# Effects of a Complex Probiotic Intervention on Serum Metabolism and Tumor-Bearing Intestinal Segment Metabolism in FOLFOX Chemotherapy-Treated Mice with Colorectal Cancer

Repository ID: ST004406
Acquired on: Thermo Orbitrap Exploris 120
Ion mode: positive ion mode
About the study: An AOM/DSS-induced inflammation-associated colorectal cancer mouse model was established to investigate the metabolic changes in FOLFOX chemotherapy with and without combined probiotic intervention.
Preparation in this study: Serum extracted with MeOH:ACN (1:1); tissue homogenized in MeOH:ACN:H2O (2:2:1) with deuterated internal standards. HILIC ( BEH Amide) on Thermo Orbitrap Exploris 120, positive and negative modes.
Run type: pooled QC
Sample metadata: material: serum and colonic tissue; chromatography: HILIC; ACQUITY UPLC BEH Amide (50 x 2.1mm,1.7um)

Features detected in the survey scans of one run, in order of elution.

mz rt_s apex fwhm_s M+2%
106.032 59 7.0e4 9 -
218.211 60 2.0e5 5 -
425.158 60 9.7e4 4 -
114.091 61 5.4e5 27 -
453.344 61 1.7e5 11 -
98.975 61 1.2e5 20 -
662.439 61 1.0e5 13 -
545.036 61 7.0e4 7 -
140.002 61 6.8e5 22 -
199.001 61 3.8e5 29 -
181.028 61 3.7e5 22 -
158.013 61 2.5e5 18 -
98.071 61 1.8e5 35 -
776.563 61 1.1e5 9 -
489.315 61 7.6e4 5 -
282.191 61 7.5e4 6 -
98.060 61 7.4e4 7 -
687.203 61 7.0e4 10 -
375.130 62 3.5e5 7 -
165.051 62 2.0e5 22 -
517.205 62 1.6e5 3 -
200.997 62 1.5e5 25 -
543.038 62 1.4e5 12 -
146.081 62 8.0e4 8 -
172.153 62 7.1e4 13 -
176.071 63 1.5e6 5 -
222.020 63 8.6e5 6 -
206.046 63 6.8e5 6 -
233.092 63 2.6e5 27 -
257.090 63 2.3e5 7 -
273.064 63 2.2e5 7 -
206.081 63 1.5e5 5 -
652.446 63 1.3e5 15 -
234.101 63 1.2e5 5 -
418.165 63 8.8e4 3 -
104.107 63 2.6e5 8 -
199.999 63 2.2e5 14 -
139.915 63 1.6e5 19 -
107.967 63 1.5e5 7 -
123.941 63 8.8e4 5 -
217.097 63 8.2e4 3 -
249.087 63 7.6e4 4 -
252.003 64 1.6e5 5 -
158.972 64 1.2e5 13 -
142.035 64 9.0e4 11 -
157.975 64 8.6e4 16 -
277.069 65 1.8e5 6 -
391.285 65 7.5e4 18 -
293.042 65 7.0e4 3 -
174.185 65 1.4e6 5 -
512.468 65 1.8e5 11 -
126.066 65 1.8e5 31 -
386.200 65 1.4e5 9 -
293.030 65 1.1e5 4 -
311.074 65 8.5e4 3 -
227.075 65 7.6e4 3 -
311.114 65 6.7e4 4 -
249.028 66 3.8e5 5 -
160.060 66 3.7e5 28 -
375.037 66 1.6e5 3 -
163.050 66 8.6e4 9 -
175.985 66 7.5e4 9 -
244.118 66 6.8e4 3 -
136.062 67 6.4e5 7 -
829.619 67 1.3e5 7 -
253.141 67 1.2e5 4 -
394.228 67 1.1e5 4 -
131.081 67 8.9e4 10 -
289.092 67 7.8e4 4 -
324.060 67 1.8e6 3 -
416.301 67 6.1e5 4 -
409.199 67 4.8e5 4 -
243.098 67 4.5e5 6 -
127.098 67 4.2e5 10 -
554.325 67 3.5e5 8 -
162.066 67 3.5e5 21 -
165.066 67 2.0e5 10 -
204.086 67 2.0e5 7 -
510.452 67 1.6e5 11 -
331.205 67 1.4e5 6 -
510.356 67 1.3e5 6 -
452.287 67 1.1e5 4 -
266.011 67 1.0e5 3 -
379.223 67 1.0e5 13 -
300.035 67 8.7e4 3 -
506.325 67 8.1e4 8 -
308.085 68 8.7e5 3 -
267.059 68 6.0e5 3 -
150.076 68 2.2e5 10 -
337.143 68 2.0e5 7 -
325.018 68 1.9e5 3 -
530.325 68 1.6e5 4 -
299.089 68 1.6e5 23 -
836.670 68 1.5e5 17 -
231.088 68 1.4e5 20 -
831.636 68 1.4e5 6 -
339.134 68 1.4e5 15 -
351.217 68 1.2e5 23 -
132.066 68 1.2e5 27 -
600.468 68 1.2e5 29 -
89.035 68 1.1e5 14 -
496.340 68 1.1e5 17 -
139.112 68 9.1e4 3 -
648.424 68 8.4e4 11 -
363.217 69 1.4e6 5 -
129.066 69 1.2e6 27 -
112.050 69 9.3e5 5 -
335.222 69 6.3e5 9 -
112.896 69 4.8e5 7 -
317.211 69 3.3e5 7 -
96.922 69 3.1e5 7 -
85.028 69 2.5e5 47 -
80.948 69 2.1e5 14 -
114.893 69 1.5e5 5 -
636.424 69 1.4e5 12 -
98.919 69 1.1e5 5 -
454.294 69 1.1e5 6 -
424.342 69 9.5e4 3 -
257.113 69 1.5e6 5 -
210.134 69 1.1e6 5 -
354.156 69 2.9e5 3 -
262.103 69 1.9e5 3 -
156.984 69 1.7e5 10 -
313.078 69 1.4e5 7 -
305.976 69 1.4e5 5 -
333.206 69 9.8e4 5 -
156.138 69 9.6e4 16 -
754.926 69 9.4e4 3 -
245.077 70 1.6e6 5 -
741.099 70 7.0e5 13 -
345.003 70 4.0e5 19 -
778.596 70 3.6e5 19 -
737.104 70 2.9e5 12 -
722.016 70 2.7e5 22 -
356.983 70 2.6e5 15 -
728.005 70 2.0e5 13 -
218.139 70 1.8e5 3 -
291.999 70 1.7e5 18 -
205.075 70 1.4e5 9 -
315.107 70 1.3e5 3 -
361.274 70 9.7e4 4 -
801.688 70 8.2e4 14 -
733.997 71 1.4e6 14 -
732.000 71 1.1e6 15 -
735.994 71 1.1e6 16 -
743.096 71 5.4e5 13 -
358.980 71 5.0e5 15 -
716.025 71 4.6e5 21 -
720.019 71 4.3e5 22 -
360.977 71 4.2e5 13 -
745.093 71 3.0e5 13 -
290.002 71 2.7e5 12 -
714.029 71 2.6e5 22 -
498.325 71 2.4e5 7 -
343.263 71 2.4e5 6 -
362.974 71 2.4e5 11 -
181.999 71 2.3e5 16 -
368.078 71 2.0e5 11 -
197.973 71 1.7e5 13 -
288.005 71 1.7e5 21 -
347.000 71 1.6e5 17 -
564.522 71 1.6e5 7 -
747.090 71 1.5e5 8 -
674.097 71 1.1e5 3 -
241.086 71 1.0e5 4 -
730.003 71 6.4e5 16 -
739.102 71 5.7e5 13 -
739.988 71 3.0e5 11 -
614.484 71 2.4e5 43 -
91.966 71 2.1e5 11 -
883.540 71 1.7e5 7 82
882.542 71 1.4e5 5 -
364.084 71 1.4e5 9 -
79.230 72 1.9e6 4 -
737.991 72 6.9e5 15 -
603.065 72 5.4e5 21 -
291.038 72 2.0e5 22 -
722.533 72 1.8e5 5 -
561.526 72 1.4e5 13 -
133.049 72 1.2e5 5 -
740.086 72 1.1e5 6 -
247.092 73 3.5e6 5 -
115.050 73 2.9e6 5 -
79.008 73 1.7e6 5 -
79.452 73 1.5e6 5 -
289.041 73 1.3e6 22 -
395.048 73 1.1e6 21 -
495.063 73 7.2e5 20 -
656.070 73 5.9e5 23 -
229.082 73 5.6e5 5 -
1112.588 73 5.2e5 19 -
604.065 73 4.1e5 13 -
337.050 73 3.9e5 13 -
417.555 73 3.2e5 19 -
97.028 73 2.7e5 7 -
443.057 73 2.4e5 9 -
194.070 73 2.4e5 13 -
715.130 73 2.3e5 15 -
179.036 73 1.9e5 5 -
177.039 73 1.8e5 3 -
